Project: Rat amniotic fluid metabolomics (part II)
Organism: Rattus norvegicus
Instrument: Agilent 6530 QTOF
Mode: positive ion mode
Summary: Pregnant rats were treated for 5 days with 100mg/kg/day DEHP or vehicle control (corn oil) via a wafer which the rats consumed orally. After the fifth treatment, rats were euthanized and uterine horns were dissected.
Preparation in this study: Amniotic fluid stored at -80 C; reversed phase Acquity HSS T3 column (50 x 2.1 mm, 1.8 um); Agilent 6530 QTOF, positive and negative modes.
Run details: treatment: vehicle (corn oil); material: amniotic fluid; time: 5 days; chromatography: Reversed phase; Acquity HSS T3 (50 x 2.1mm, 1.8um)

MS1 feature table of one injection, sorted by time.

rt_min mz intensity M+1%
21.44 421.233 1.2e4 22
21.44 296.219 2.5e3 -
21.44 337.108 2.3e3 23
21.46 117.957 1.9e3 -
21.46 317.207 3.8e3 -
21.46 112.007 2.2e3 -
21.47 142.030 3.0e3 -
21.47 129.025 2.2e3 -
21.48 343.225 4.9e3 22
21.48 349.235 3.7e3 34
21.48 581.240 2.3e3 61
21.48 631.277 2.2e3 54
21.48 667.274 2.0e3 41
21.49 293.209 1.0e4 23
21.49 645.292 8.3e3 36
21.49 613.267 5.1e3 54
21.49 367.250 1.9e3 -
21.50 347.220 2.7e3 -
21.50 428.370 1.9e3 -
21.51 426.359 4.9e3 -
21.51 280.224 1.9e3 -
21.51 323.253 4.7e3 -
21.51 324.253 2.0e3 -
21.52 310.238 4.2e3 -
21.52 413.195 3.6e3 27
21.52 186.597 3.2e3 -
21.52 112.987 2.3e3 -
21.53 284.238 3.4e3 -
21.54 144.982 4.6e3 -
21.54 371.222 2.5e3 33
21.55 368.352 3.3e3 -
21.56 263.198 3.2e3 -
21.56 552.261 5.7e3 32
21.56 283.134 3.0e3 43
21.56 558.278 2.6e3 36
21.56 386.362 2.5e3 -
21.57 295.608 5.9e3 40
21.57 104.108 4.6e3 -
21.57 487.282 3.8e3 -
21.57 262.619 3.1e3 -
21.57 284.124 2.4e3 -
21.57 261.619 2.2e3 42
21.57 355.248 2.2e3 -
21.57 255.628 1.9e3 -
21.58 492.305 5.1e3 -
21.59 142.030 2.5e3 -
21.59 514.291 2.2e3 -
21.60 358.368 8.6e3 32
21.60 265.631 4.1e3 -
21.60 188.978 2.4e3 -
21.60 353.255 2.0e3 -
21.61 542.441 9.6e3 35
21.61 278.641 4.2e3 -
21.61 542.324 3.8e3 -
21.61 290.638 3.7e3 -
21.61 335.246 3.4e3 -
21.61 341.210 2.3e3 -
21.61 295.222 8.7e3 -
21.61 540.304 1.9e3 -
21.62 322.270 7.6e3 -
21.62 277.213 4.4e3 21
21.62 307.247 2.3e3 -
21.62 331.194 2.1e3 -
21.63 85.964 2.8e3 -
21.63 353.260 2.6e3 -
21.64 323.257 6.2e3 -
21.64 297.231 1.9e3 -
21.65 558.473 4.1e3 41
21.65 211.931 2.4e3 -
21.66 516.307 8.2e3 -
21.66 281.215 6.5e3 -
21.66 267.147 5.6e3 -
21.66 143.029 2.5e3 -
21.68 152.947 2.9e3 -
21.69 214.918 5.1e3 -
21.69 452.278 2.2e3 36
21.69 173.964 1.9e3 -
21.69 291.223 1.9e3 -
21.70 158.010 6.8e3 -
21.70 459.356 4.9e3 33
21.70 374.363 3.5e3 27
21.70 249.183 2.7e3 -
21.71 322.271 6.5e3 -
21.71 168.021 2.6e3 -
21.71 568.456 2.2e3 47
21.71 307.229 9.8e3 -
21.71 215.060 5.8e3 -
21.71 183.603 5.3e3 33
21.71 256.087 4.7e3 -
21.71 69.070 4.1e3 -
21.71 304.249 4.1e3 -
21.71 318.265 3.4e3 -
21.71 204.114 2.2e3 -
21.71 203.054 2.2e3 -
21.72 332.281 4.4e3 -
21.72 129.031 2.0e3 -
21.73 369.384 1.1e4 27
21.73 351.250 4.1e3 -
21.73 329.212 2.5e3 -
21.74 430.389 5.3e3 -
21.74 283.259 2.3e3 -
21.74 517.306 2.3e3 -
21.76 399.252 5.5e3 -
21.76 144.064 2.4e3 -
21.76 367.234 2.0e3 -
21.76 285.139 7.6e3 -
21.76 140.583 4.7e3 -
21.76 327.154 4.1e3 -
21.76 298.137 3.7e3 -
21.76 296.133 2.9e3 -
21.76 326.167 2.4e3 -
21.77 394.329 4.9e3 -
21.77 161.100 2.8e3 -
21.77 279.641 2.6e3 -
21.77 296.219 2.5e3 -
21.77 86.960 1.9e3 -
21.78 439.316 4.0e3 -
21.78 263.198 3.1e3 -
21.78 287.627 2.3e3 -
21.78 299.159 2.2e3 -
21.78 347.219 2.0e3 -
21.78 602.279 2.0e3 46
21.79 380.257 9.6e3 31
21.79 500.278 5.2e3 -
21.79 307.233 5.0e3 -
21.79 269.617 3.9e3 -
21.79 501.285 3.0e3 -
21.79 230.118 2.5e3 -
21.79 367.238 2.2e3 -
21.80 337.241 1.0e4 -
21.80 373.235 8.0e3 28
21.80 397.240 4.9e3 -
21.80 383.267 2.2e3 -
21.81 283.236 4.7e3 -
21.81 482.326 3.0e3 -
21.81 142.032 2.8e3 -
21.81 139.980 2.4e3 -
21.81 390.208 2.3e3 -
21.81 441.227 5.0e3 27
21.81 537.341 3.4e3 -
21.81 260.640 2.7e3 -
21.81 168.016 2.6e3 -
21.81 211.933 2.1e3 -
21.82 311.218 4.4e3 -
21.82 448.285 3.7e3 -
21.82 322.245 2.1e3 -
21.82 298.210 2.0e3 -
21.83 267.642 9.2e3 18
21.83 428.373 3.9e3 -
21.83 258.650 2.5e3 42
21.83 525.298 2.0e3 72
21.83 568.251 1.9e3 -
21.84 513.298 9.6e3 56
21.84 578.277 9.3e3 -
21.84 274.626 4.6e3 -
21.84 584.293 4.4e3 34
21.84 341.230 3.9e3 -
21.84 574.265 3.6e3 33
21.84 295.616 3.4e3 -
21.84 268.636 3.4e3 -
21.84 532.282 3.2e3 35
21.84 276.130 3.0e3 -
21.84 403.243 2.6e3 -
21.85 319.225 8.7e3 24
21.85 337.249 6.8e3 -
21.85 399.268 2.9e3 -
21.85 581.364 2.8e3 -
21.86 452.277 9.0e3 36
21.86 309.215 1.1e4 -
21.86 245.616 6.6e3 -
21.86 395.249 2.4e3 -
21.87 323.255 7.5e3 -
21.87 302.224 4.1e3 -
21.87 303.229 2.5e3 -
21.87 325.220 2.0e3 -
21.87 255.231 1.9e3 -
21.88 371.224 2.3e3 -
21.88 343.199 2.0e3 -
21.89 431.314 4.5e3 -
21.89 453.294 3.9e3 31
21.89 188.918 2.7e3 -
21.89 604.385 2.1e3 -
21.89 399.261 2.0e3 -
21.90 308.616 8.3e3 33
21.90 392.314 4.2e3 -
21.90 579.279 3.5e3 -
21.90 497.354 2.2e3 -
21.91 275.626 1.0e4 -
21.91 496.331 7.9e3 -
21.91 443.299 7.1e3 -
21.91 570.472 7.1e3 44
21.91 276.624 4.8e3 33
21.91 515.279 4.4e3 -
21.91 277.213 4.3e3 22
21.91 206.631 3.3e3 -
21.91 303.603 2.3e3 -
21.91 324.256 2.2e3 -
21.91 228.230 2.0e3 -
21.91 274.128 2.0e3 -
21.91 553.312 2.0e3 -
